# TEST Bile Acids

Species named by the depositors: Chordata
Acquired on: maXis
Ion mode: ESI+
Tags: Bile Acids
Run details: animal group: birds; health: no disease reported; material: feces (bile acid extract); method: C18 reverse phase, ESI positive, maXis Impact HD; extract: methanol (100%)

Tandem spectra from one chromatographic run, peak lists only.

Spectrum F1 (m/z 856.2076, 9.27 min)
mass|I
856.2070|1.00
357.0685|0.22
355.0696|0.20
356.0707|0.15
299.0623|0.11
358.0683|0.09
361.0271|0.09
359.0289|0.08
301.0597|0.08
373.0977|0.07
223.0640|0.06
300.0627|0.06
360.0295|0.06
431.0881|0.06
371.1010|0.05
285.0098|0.05
372.1026|0.05
287.0063|0.04

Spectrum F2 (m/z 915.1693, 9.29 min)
mass|I
915.1710|1.00
855.2090|0.46
856.2050|0.40
857.2011|0.36
858.1993|0.25
355.0669|0.25
356.0714|0.17
359.0289|0.15
300.0627|0.14
223.0648|0.14
299.0605|0.14
416.0325|0.13
357.0689|0.12
415.0358|0.11
239.0960|0.11
475.9974|0.11
859.2046|0.11
225.0482|0.10

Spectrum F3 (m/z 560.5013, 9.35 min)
mass|I
560.5049|1.00
264.2638|0.11
205.0842|0.04
371.1574|0.03
141.1296|0.03
475.4007|0.03

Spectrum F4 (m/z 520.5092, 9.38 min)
mass|I
299.0612|1.00
225.0429|0.94
223.0620|0.38
264.2722|0.36
167.0554|0.32
300.0649|0.19
227.0424|0.18
344.9787|0.17
281.0505|0.15
227.0208|0.15
149.0455|0.10
265.2801|0.10
282.2746|0.09
226.0443|0.09
239.0957|0.09
301.0576|0.07
283.0235|0.06
345.9942|0.06

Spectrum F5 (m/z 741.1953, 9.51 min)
mass|I
299.0620|1.00
239.0955|0.73
167.0554|0.67
359.0293|0.58
225.0435|0.33
355.0698|0.23
300.0627|0.21
344.9756|0.20
415.0358|0.18
360.0263|0.15
149.0456|0.15
240.0959|0.14
281.0516|0.12
301.0594|0.09
361.0254|0.09
418.9981|0.09
475.0047|0.09
168.0548|0.09

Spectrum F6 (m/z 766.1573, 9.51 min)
mass|I
766.1602|1.00
223.0626|0.28
357.0694|0.27
301.0570|0.26
355.0702|0.23
300.0645|0.22
356.0713|0.21
299.0618|0.20
358.0622|0.16
225.0593|0.15
225.0467|0.15
224.0640|0.13
302.0648|0.10
226.0420|0.09
431.0897|0.08
373.0987|0.08
375.0876|0.07
303.0197|0.06

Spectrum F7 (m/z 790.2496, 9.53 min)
mass|I
355.0721|1.00
237.0798|0.81
299.0611|0.69
359.0263|0.65
356.0690|0.30
371.0993|0.27
360.0272|0.26
238.0796|0.23
429.0895|0.22
285.0101|0.21
373.0844|0.20
225.0432|0.20
357.0695|0.19
223.0648|0.18
300.0590|0.17
167.0539|0.15
301.0575|0.15
361.0296|0.14

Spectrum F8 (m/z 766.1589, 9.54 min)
mass|I
766.1537|1.00
301.0632|0.31
223.0599|0.26
299.0635|0.21
623.5062|0.19
227.0424|0.16
225.0660|0.13
355.0677|0.12
300.0609|0.11
359.0336|0.10
226.0491|0.10
356.0664|0.10
224.0588|0.10
361.0331|0.09
285.0334|0.09
301.0375|0.09
357.0703|0.08
763.5447|0.08

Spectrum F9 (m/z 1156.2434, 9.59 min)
mass|I
1156.2474|1.00
415.0328|0.28
355.0640|0.25
417.0285|0.20
299.0635|0.19
358.0460|0.18
416.0352|0.15
420.0278|0.15
490.0644|0.12
492.0500|0.12
223.0593|0.12
359.0353|0.11
430.0881|0.11
418.9991|0.10
225.0534|0.10
373.0946|0.09
429.0933|0.09
374.1046|0.09

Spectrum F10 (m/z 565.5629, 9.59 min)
mass|I
209.1168|1.00
282.2790|0.95
237.1105|0.60
310.3093|0.56
210.1191|0.26
299.3048|0.23
281.2929|0.21
311.3134|0.19
191.1066|0.16
238.1165|0.16
181.0481|0.14
327.3334|0.14
283.2794|0.12
309.3263|0.09
211.1191|0.08
220.1037|0.07
563.3884|0.07
219.1009|0.07

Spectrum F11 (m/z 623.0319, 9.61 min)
mass|I
623.0331|1.00
540.0060|0.99
477.9888|0.35
558.0179|0.34
475.9955|0.24
393.9713|0.19
455.9869|0.16
413.9771|0.13
541.0109|0.11
331.9546|0.11
415.9738|0.11
351.9606|0.09
289.9431|0.06
457.9812|0.05
290.9269|0.05
478.9882|0.04
329.9585|0.04
287.9467|0.04

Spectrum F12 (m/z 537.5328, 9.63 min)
mass|I
282.2789|1.00
283.2814|0.22
280.2625|0.19
299.3068|0.13
281.2970|0.11
279.2770|0.07
281.2654|0.06
300.2929|0.06
285.0128|0.05
355.0673|0.05
264.2656|0.05
284.2924|0.05
175.0157|0.05
297.2921|0.04
253.0465|0.04
309.3293|0.03
167.0564|0.03
227.0302|0.03

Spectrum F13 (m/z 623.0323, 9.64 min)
mass|I
540.0073|1.00
623.0321|1.00
477.9888|0.34
558.0182|0.30
475.9941|0.23
393.9723|0.19
455.9885|0.18
415.9732|0.15
413.9788|0.15
331.9525|0.12
541.0104|0.12
351.9586|0.09
289.9424|0.07
291.9372|0.05
125.9910|0.05
559.0190|0.05
353.9557|0.05
373.9638|0.05

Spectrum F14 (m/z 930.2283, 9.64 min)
mass|I
930.2260|1.00
355.0703|0.42
357.0690|0.39
356.0715|0.31
299.0627|0.18
359.0290|0.18
373.0982|0.17
361.0276|0.16
371.1018|0.15
431.0882|0.15
358.0677|0.13
301.0598|0.13
360.0301|0.12
372.1024|0.11
429.0886|0.10
430.0902|0.10
300.0620|0.10
223.0635|0.09

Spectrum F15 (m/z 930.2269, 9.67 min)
mass|I
930.2259|1.00
355.0702|0.56
357.0680|0.51
356.0706|0.37
299.0619|0.30
359.0293|0.27
373.0985|0.22
360.0287|0.21
361.0266|0.20
431.0881|0.18
371.1001|0.17
358.0681|0.17
301.0601|0.16
223.0636|0.14
372.1020|0.14
300.0631|0.13
430.0898|0.13
429.0891|0.12

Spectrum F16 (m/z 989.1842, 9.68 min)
mass|I
930.2244|1.00
929.2263|0.90
989.1915|0.87
931.2296|0.81
299.0614|0.49
932.2230|0.48
355.0680|0.47
359.0269|0.32
356.0702|0.32
239.0951|0.29
167.0568|0.28
490.0579|0.23
933.2195|0.23
430.0859|0.23
371.0982|0.21
358.0722|0.21
301.0565|0.21
418.9932|0.20

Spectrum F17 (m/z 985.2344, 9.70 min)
mass|I
355.0687|1.00
299.0639|0.56
359.0294|0.43
167.0549|0.39
419.0038|0.38
223.0633|0.37
239.0951|0.34
356.0709|0.29
429.0874|0.29
371.1001|0.28
415.0355|0.27
929.2197|0.24
225.0408|0.24
489.0511|0.23
357.0735|0.19
373.0765|0.17
475.0021|0.16
300.0614|0.16

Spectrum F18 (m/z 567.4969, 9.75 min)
mass|I
567.4935|1.00
282.2788|0.38
310.3131|0.27
283.2845|0.12
311.3146|0.11
327.3335|0.10
309.3235|0.06
299.3024|0.04
564.6095|0.04
300.3073|0.04
312.3138|0.03
284.2889|0.03
416.3336|0.03
565.4836|0.03
565.5713|0.03
177.1642|0.03
197.1239|0.02
309.2900|0.02

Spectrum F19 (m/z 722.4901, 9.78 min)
mass|I
551.3277|1.00
495.2660|0.87
607.3909|0.82
685.4350|0.69
663.4533|0.43
608.3940|0.36
552.3318|0.35
496.2696|0.27
664.4560|0.20
439.2036|0.15
553.3329|0.08
609.3975|0.07
497.2729|0.05
440.2068|0.04
686.4391|0.03
665.4604|0.03
383.1429|0.02

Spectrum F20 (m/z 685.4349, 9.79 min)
mass|I
685.4349|1.00

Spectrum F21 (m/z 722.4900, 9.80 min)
mass|I
551.3282|1.00
495.2653|0.98
607.3904|0.81
685.4351|0.72
663.4519|0.38
552.3313|0.36
608.3934|0.30
496.2692|0.28
664.4563|0.20
439.2030|0.19
553.3353|0.07
609.3969|0.06
440.2063|0.05
497.2731|0.05
665.4572|0.04
686.4385|0.04
383.1398|0.03

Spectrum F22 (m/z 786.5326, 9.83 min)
mass|I
124.0874|1.00
551.3301|0.32
607.3892|0.28
495.2686|0.24
552.3267|0.19
496.2636|0.14
663.4614|0.13
125.0854|0.12
439.2072|0.12
608.3901|0.11
440.2083|0.07
247.0480|0.06
126.0854|0.06
184.0698|0.06

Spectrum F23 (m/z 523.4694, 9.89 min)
mass|I
523.4688|1.00
299.0577|0.06
300.0681|0.05
521.3649|0.04

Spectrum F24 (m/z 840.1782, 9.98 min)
mass|I
840.1743|1.00
357.0694|0.60
355.0698|0.51
301.0601|0.43
223.0641|0.41
299.0643|0.37
356.0681|0.32
300.0613|0.28
373.0987|0.26
225.0613|0.24
358.0682|0.24
371.1011|0.23
361.0254|0.21
285.0095|0.17
375.0797|0.15
359.0303|0.15
360.0303|0.15
224.0629|0.14

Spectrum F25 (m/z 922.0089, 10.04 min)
mass|I
922.0135|1.00
355.0732|0.15
359.0309|0.08
371.0998|0.07
790.0032|0.07
429.0848|0.05
223.0668|0.04
167.0525|0.03
296.2301|0.03
299.0131|0.02
677.9698|0.02
299.0648|0.02
354.2295|0.02

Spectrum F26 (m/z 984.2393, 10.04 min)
mass|I
355.0703|1.00
299.0613|0.63
359.0290|0.54
415.0373|0.35
371.0998|0.35
167.0551|0.30
223.0645|0.30
429.0883|0.28
418.9959|0.26
489.0655|0.21
474.9959|0.21
356.0735|0.19
239.0953|0.18
225.0421|0.18
357.0778|0.17
563.0762|0.17
431.0799|0.16
300.0634|0.15

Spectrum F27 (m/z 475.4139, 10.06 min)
mass|I
107.0506|1.00
163.1133|0.32
149.0631|0.27
205.1225|0.08
121.0640|0.04
164.1187|0.04
473.3495|0.04
150.0688|0.04
333.0982|0.04
123.0451|0.04
197.1581|0.03
233.0464|0.03
163.1496|0.03

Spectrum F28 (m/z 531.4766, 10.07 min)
mass|I
107.0495|1.00
163.1126|0.36
149.0576|0.30
219.1713|0.15
147.0811|0.13
515.4520|0.13
205.1166|0.09
150.0679|0.08
164.1111|0.08
225.0467|0.07
98.0718|0.06
516.4390|0.06
133.1039|0.05
125.0284|0.05

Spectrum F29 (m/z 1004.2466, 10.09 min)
mass|I
1004.2461|1.00
355.0708|0.87
357.0685|0.61
356.0704|0.60
371.1025|0.45
299.0622|0.36
359.0280|0.35
373.0981|0.34
372.1018|0.31
361.0273|0.29
431.0868|0.29
430.0880|0.25
429.0891|0.25
360.0284|0.21
223.0639|0.21
358.0672|0.20
301.0592|0.18
300.0630|0.18

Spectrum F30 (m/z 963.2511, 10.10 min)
mass|I
299.0614|1.00
239.0948|0.66
359.0280|0.63
355.0695|0.56
167.0558|0.48
225.0423|0.45
429.0869|0.32
300.0622|0.28
360.0294|0.24
415.0363|0.23
356.0725|0.18
240.0946|0.17
430.0905|0.14
301.0594|0.14
503.1065|0.12
361.0284|0.11
357.0659|0.11
281.0481|0.10

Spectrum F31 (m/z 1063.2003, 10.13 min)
mass|I
1003.2490|1.00
1004.2491|0.67
1005.2427|0.62
1006.2420|0.45
1063.2089|0.37
299.0643|0.32
355.0683|0.32
223.0632|0.23
357.0645|0.23
1007.2347|0.21
356.0695|0.20
300.0598|0.18
1008.2524|0.15
429.0910|0.12
541.1202|0.12
430.0866|0.12
549.0237|0.11
373.0740|0.10

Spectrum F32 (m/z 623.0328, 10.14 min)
mass|I
540.0053|1.00
623.0326|0.89
477.9904|0.41
558.0164|0.29
393.9702|0.28
475.9921|0.23
455.9857|0.20
413.9774|0.16
331.9537|0.14
415.9708|0.13
541.0078|0.10
457.9847|0.09
351.9598|0.08
289.9468|0.06
373.9655|0.06
353.9546|0.06
290.9262|0.06
478.9873|0.05

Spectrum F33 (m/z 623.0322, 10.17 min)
mass|I
540.0063|1.00
623.0331|0.99
477.9906|0.43
558.0166|0.37
475.9937|0.22
393.9697|0.20
455.9883|0.17
413.9758|0.14
415.9730|0.12
351.9622|0.10
331.9524|0.10
457.9818|0.10
541.0048|0.10
478.9892|0.06
353.9569|0.06
373.9671|0.05
289.9434|0.05
269.9371|0.05

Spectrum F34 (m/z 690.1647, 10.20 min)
mass|I
361.0272|1.00
690.1614|0.62
362.0281|0.58
360.0287|0.57
239.0942|0.55
359.0290|0.54
357.0676|0.50
167.0550|0.48
431.0860|0.43
241.0928|0.39
358.0685|0.39
225.0442|0.38
356.0690|0.34
240.0950|0.34
432.0865|0.31
301.0601|0.27
227.0426|0.25
433.0855|0.22

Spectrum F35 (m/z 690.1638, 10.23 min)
mass|I
361.0259|1.00
360.0284|0.68
362.0303|0.62
241.0916|0.61
239.0945|0.61
240.0942|0.52
225.0435|0.49
357.0701|0.46
431.0875|0.45
359.0279|0.44
358.0694|0.41
167.0566|0.38
300.0641|0.35
301.0645|0.33
356.0669|0.32
432.0880|0.31
690.1538|0.30
226.0423|0.29

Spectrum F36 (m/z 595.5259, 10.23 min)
mass|I
595.5285|1.00
593.5133|0.17
223.0633|0.14
310.3089|0.11
225.0451|0.10
226.0462|0.07
299.0604|0.07
311.2873|0.05
282.2767|0.05
312.3257|0.05
109.0983|0.05

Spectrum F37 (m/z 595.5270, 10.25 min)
mass|I
595.5263|1.00
310.3099|0.30
593.5137|0.29
225.0384|0.08
311.3056|0.08
299.0636|0.07
300.0605|0.05
207.0310|0.05
260.9731|0.05
161.0630|0.05
133.9822|0.04
288.9878|0.04
268.1232|0.04

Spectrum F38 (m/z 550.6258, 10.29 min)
mass|I
550.6307|1.00
282.2761|0.09
299.3533|0.07
476.0291|0.07
268.2674|0.07
299.0538|0.06
171.0310|0.06
185.0860|0.06
317.9464|0.06
496.2409|0.06
160.9872|0.06
297.0653|0.05
179.9610|0.05

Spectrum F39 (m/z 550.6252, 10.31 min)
mass|I
550.6288|1.00
115.9607|0.08
548.1821|0.07
298.3434|0.06
385.2319|0.06
472.9547|0.05
199.9915|0.05

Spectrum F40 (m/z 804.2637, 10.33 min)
mass|I
237.0789|1.00
239.0752|0.17
238.0788|0.13
311.1002|0.08
255.0906|0.03
181.0717|0.03
221.0834|0.03
226.0535|0.02
385.1199|0.02
167.0532|0.02

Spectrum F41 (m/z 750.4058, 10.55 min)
mass|I
709.3806|1.00
711.3813|0.52
710.3837|0.41
712.3808|0.13
693.3388|0.03
750.4087|0.02
713.3918|0.02

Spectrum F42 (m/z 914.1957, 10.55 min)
mass|I
299.0629|1.00
356.0686|0.99
914.1967|0.96
355.0708|0.94
357.0717|0.69
223.0632|0.67
359.0266|0.43
373.0986|0.42
300.0642|0.35
360.0287|0.32
361.0271|0.29
301.0604|0.28
358.0695|0.27
359.0540|0.27
371.1017|0.22
447.1256|0.21
375.0754|0.21
225.0383|0.21

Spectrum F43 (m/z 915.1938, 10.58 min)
mass|I
915.1934|1.00
913.2028|0.81
356.0679|0.19
357.0648|0.16
358.0719|0.16
360.0253|0.15
355.0793|0.14
359.0334|0.13
286.0065|0.13
361.0278|0.11
299.0636|0.10
223.0654|0.09
300.0628|0.09
374.0966|0.09
371.1068|0.08
372.0990|0.08
135.9688|0.07
224.0681|0.07

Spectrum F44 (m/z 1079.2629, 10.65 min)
mass|I
1077.2627|1.00
1079.2642|0.90
355.0684|0.40
357.0713|0.30
373.0972|0.29
356.0706|0.28
299.0609|0.27
359.0282|0.24
361.0285|0.19
431.0829|0.18
371.1035|0.18
301.0620|0.17
447.1154|0.17
300.0616|0.16
372.1041|0.14
358.0692|0.14
430.0885|0.13
374.0969|0.13

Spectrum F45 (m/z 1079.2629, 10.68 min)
mass|I
1077.2609|1.00
1079.2657|0.88
355.0699|0.54
356.0717|0.40
357.0673|0.31
359.0319|0.26
299.0607|0.25
372.0999|0.22
358.0696|0.21
361.0248|0.20
371.1022|0.19
223.0635|0.17
360.0300|0.15
373.0913|0.15
430.0901|0.15
300.0614|0.14
431.0868|0.14
301.0621|0.13

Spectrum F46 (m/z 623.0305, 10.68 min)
mass|I
623.0317|1.00
540.0068|0.84
477.9914|0.47
558.0175|0.33
475.9933|0.25
393.9687|0.23
413.9756|0.22
455.9934|0.17
331.9536|0.16
541.0128|0.15
351.9614|0.11
457.9859|0.10
415.9728|0.10
289.9437|0.08
395.9630|0.07
291.9383|0.07
247.9337|0.07
371.9684|0.06

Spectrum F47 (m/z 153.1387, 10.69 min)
mass|I
153.1401|1.00
125.1073|0.16
98.0854|0.10
96.0814|0.09
111.0907|0.07
97.0847|0.04

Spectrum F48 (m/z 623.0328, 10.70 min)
mass|I
540.0061|1.00
623.0332|0.85
558.0162|0.29
475.9926|0.24
413.9768|0.23
455.9881|0.22
477.9929|0.22
393.9682|0.17
415.9777|0.14
541.0106|0.13
331.9532|0.13
290.9266|0.10
478.9785|0.08
333.9493|0.08
309.9546|0.06
351.9597|0.06
269.9402|0.05
311.9470|0.05

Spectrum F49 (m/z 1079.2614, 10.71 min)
mass|I
1079.2635|1.00
1077.2672|0.93
357.0673|0.41
356.0714|0.36
355.0723|0.33
372.1027|0.28
359.0290|0.26
373.0951|0.24
431.0859|0.21
371.0993|0.20
358.0681|0.19
299.0662|0.18
360.0293|0.17
300.0648|0.17
361.0262|0.16
430.0851|0.16
374.0932|0.15
301.0617|0.10

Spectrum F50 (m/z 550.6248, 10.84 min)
mass|I
550.6271|1.00
135.9674|0.07
145.0307|0.06
296.2636|0.06
313.1968|0.06
223.0668|0.05
95.0867|0.05

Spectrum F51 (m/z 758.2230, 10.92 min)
mass|I
299.0620|1.00
359.0284|0.56
239.0953|0.43
167.0554|0.34
225.0434|0.28
415.0367|0.26
355.0702|0.25
300.0639|0.24
429.0897|0.18
360.0299|0.14
281.0511|0.12
301.0587|0.12
344.9767|0.11
416.0384|0.11
361.0293|0.10
356.0709|0.10
503.1079|0.09
430.0913|0.08

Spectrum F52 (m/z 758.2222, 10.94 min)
mass|I
299.0619|1.00
359.0286|0.54
239.0950|0.43
167.0555|0.37
225.0429|0.26
415.0372|0.25
355.0707|0.25
300.0631|0.22
360.0294|0.16
429.0883|0.15
301.0588|0.12
281.0515|0.10
361.0266|0.10
344.9780|0.10
416.0384|0.09
240.0945|0.09
503.1078|0.09
285.0099|0.08

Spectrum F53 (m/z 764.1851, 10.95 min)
mass|I
301.0595|1.00
299.0622|0.95
300.0648|0.84
167.0560|0.75
361.0287|0.75
225.0431|0.59
239.0958|0.55
764.1781|0.52
359.0287|0.49
360.0326|0.49
417.0356|0.44
362.0285|0.39
302.0638|0.36
431.0890|0.34
169.0542|0.34
168.0576|0.30
240.0963|0.30
227.0407|0.28

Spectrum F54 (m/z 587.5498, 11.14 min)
mass|I
587.5481|1.00
460.9862|0.05
183.0277|0.05
373.9821|0.04

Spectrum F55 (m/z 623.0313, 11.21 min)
mass|I
540.0092|1.00
623.0320|0.92
477.9888|0.29
558.0170|0.24
393.9672|0.23
413.9777|0.21
475.9953|0.20
455.9862|0.18
621.4095|0.13
478.9933|0.10
331.9502|0.10
415.9701|0.09
541.0090|0.09
291.9369|0.09
371.9656|0.09
620.4475|0.09
289.9477|0.08
351.9601|0.08

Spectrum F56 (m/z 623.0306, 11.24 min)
mass|I
540.0067|1.00
623.0350|0.69
477.9886|0.40
393.9727|0.27
558.0241|0.25
455.9898|0.24
415.9791|0.23
475.9940|0.18
351.9578|0.16
329.9603|0.15
621.4172|0.14
413.9822|0.12
541.0013|0.12
391.9675|0.12
269.9356|0.11
395.9576|0.10
289.9375|0.10
331.9530|0.09

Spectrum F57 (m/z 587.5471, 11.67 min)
mass|I
587.5496|1.00
115.9616|0.10
133.9901|0.08
318.1101|0.06
141.0973|0.06
201.0184|0.05
284.0942|0.05

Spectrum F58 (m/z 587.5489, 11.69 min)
mass|I
587.5519|1.00
118.9584|0.09
558.0390|0.06
170.9677|0.05
135.9722|0.05
162.0056|0.05
249.0732|0.05

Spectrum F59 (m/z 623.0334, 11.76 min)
mass|I
623.0309|1.00
540.0059|0.63
477.9903|0.34
558.0132|0.29
455.9822|0.22
393.9734|0.21
476.0004|0.14
621.4288|0.11
541.0009|0.10
415.9690|0.09
413.9698|0.09
395.9717|0.08
331.9491|0.08
351.9623|0.08
559.0043|0.07
457.9779|0.06
336.9556|0.06
416.9550|0.06

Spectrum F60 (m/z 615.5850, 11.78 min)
mass|I
615.5822|1.00
329.2435|0.09
613.4666|0.06
195.0646|0.06
450.9918|0.06
235.0982|0.06
577.0025|0.06

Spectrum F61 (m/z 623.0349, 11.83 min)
mass|I
623.0341|1.00
540.0084|0.74
558.0184|0.29
477.9909|0.26
393.9701|0.26
413.9811|0.25
415.9694|0.23
476.0000|0.20
621.4263|0.16
455.9803|0.14
331.9613|0.12
267.9378|0.11
204.9744|0.09
292.9211|0.09
247.9366|0.08
457.9865|0.07
496.0065|0.07
351.9577|0.07

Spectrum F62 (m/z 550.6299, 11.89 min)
mass|I
550.6268|1.00
133.9776|0.08
135.9725|0.07
298.3461|0.06
547.5041|0.05
140.0634|0.05
278.0288|0.05
413.2595|0.05
537.9796|0.05
106.9686|0.05
421.2032|0.05

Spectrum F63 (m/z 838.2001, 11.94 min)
mass|I
239.0956|1.00
838.1993|0.92
357.0684|0.87
167.0546|0.86
299.0641|0.81
301.0580|0.72
355.0696|0.64
356.0727|0.52
300.0646|0.45
241.0889|0.45
240.0942|0.43
225.0426|0.37
361.0280|0.37
359.0305|0.37
285.0105|0.36
417.0370|0.32
168.0551|0.26
358.0702|0.26

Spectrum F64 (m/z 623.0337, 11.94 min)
mass|I
540.0083|1.00
623.0367|0.95
477.9901|0.62
455.9893|0.36
621.4216|0.31
558.0106|0.29
413.9792|0.28
393.9734|0.23
331.9551|0.21
395.9647|0.16
351.9549|0.15
248.9760|0.15
541.0032|0.14
475.9883|0.13
208.9599|0.13
415.9710|0.13
269.9374|0.12
292.9199|0.11

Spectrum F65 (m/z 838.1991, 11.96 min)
mass|I
357.0689|1.00
239.0967|0.91
838.1962|0.85
356.0699|0.78
355.0701|0.78
299.0614|0.69
240.0958|0.62
301.0612|0.60
167.0549|0.56
300.0655|0.49
358.0701|0.45
361.0257|0.32
241.0924|0.32
302.0621|0.30
225.0413|0.30
359.0296|0.30
360.0259|0.25
359.0645|0.23

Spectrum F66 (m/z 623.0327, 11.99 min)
mass|I
540.0062|1.00
623.0316|0.68
477.9916|0.35
558.0143|0.25
475.9950|0.25
331.9502|0.21
413.9733|0.20
415.9680|0.18
393.9762|0.16
621.4190|0.14
267.9417|0.11
455.9952|0.11
352.9409|0.10
125.9895|0.10
289.9443|0.10
311.9384|0.09
411.9862|0.07
273.9267|0.07

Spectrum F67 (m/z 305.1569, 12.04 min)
mass|I
305.1590|1.00
303.1476|0.12
212.2354|0.06
302.1880|0.05
135.1147|0.04

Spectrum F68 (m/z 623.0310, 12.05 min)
mass|I
623.0363|1.00
540.0095|0.96
477.9889|0.39
415.9721|0.38
558.0211|0.29
393.9669|0.17
289.9397|0.15
353.9481|0.14
541.0132|0.13
331.9499|0.12
621.4216|0.12
413.9868|0.12
475.9922|0.12
232.9903|0.12
351.9579|0.11
287.9419|0.10
478.9993|0.09
272.9684|0.09

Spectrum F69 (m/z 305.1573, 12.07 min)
mass|I
305.1575|1.00
212.2378|0.10
303.1409|0.06
182.0745|0.02
107.0875|0.02
132.9829|0.02

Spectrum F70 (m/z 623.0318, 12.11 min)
mass|I
623.0308|1.00
540.0085|0.98
477.9901|0.45
558.0178|0.39
393.9683|0.32
621.4151|0.27
413.9745|0.23
475.9979|0.19
415.9702|0.19
455.9876|0.17
291.9375|0.16
457.9878|0.12
331.9593|0.11
541.0165|0.09
285.9532|0.08
411.9735|0.08
391.9718|0.07
371.9708|0.07

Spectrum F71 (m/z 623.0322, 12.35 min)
mass|I
540.0054|1.00
623.0327|0.96
477.9900|0.37
558.0159|0.29
393.9706|0.21
475.9938|0.21
455.9884|0.16
413.9768|0.11
331.9532|0.11
415.9734|0.10
541.0078|0.10
457.9841|0.07
351.9605|0.07
478.9866|0.05
289.9432|0.05
353.9558|0.04
395.9669|0.04
290.9281|0.04

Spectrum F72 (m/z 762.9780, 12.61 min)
mass|I
695.9756|1.00
677.9642|0.69
721.9513|0.50
739.9604|0.49
602.0201|0.39
540.0089|0.24
678.9611|0.20
693.9629|0.18
740.9679|0.15
266.9057|0.13
622.0281|0.12
582.0248|0.12
696.9733|0.11
705.9735|0.10
711.9620|0.08
718.9926|0.08
675.9696|0.08
520.0097|0.08

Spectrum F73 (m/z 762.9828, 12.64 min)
mass|I
695.9734|1.00
721.9512|0.57
677.9592|0.56
602.0236|0.47
739.9609|0.45
540.0105|0.21
622.0225|0.15
678.9680|0.15
722.9456|0.14
740.9641|0.13
718.9825|0.12
675.9609|0.12
477.9853|0.11
705.9874|0.11
696.9659|0.09
693.9611|0.09
697.0071|0.08
676.9564|0.07

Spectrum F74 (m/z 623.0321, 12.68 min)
mass|I
623.0322|1.00
540.0062|0.99
477.9893|0.39
558.0161|0.31
393.9699|0.21
475.9932|0.20
455.9871|0.19
413.9768|0.13
415.9730|0.12
541.0090|0.10
331.9534|0.09
289.9427|0.08
351.9603|0.07
457.9825|0.05
291.9385|0.04
478.9889|0.04
559.0175|0.04
287.9460|0.04
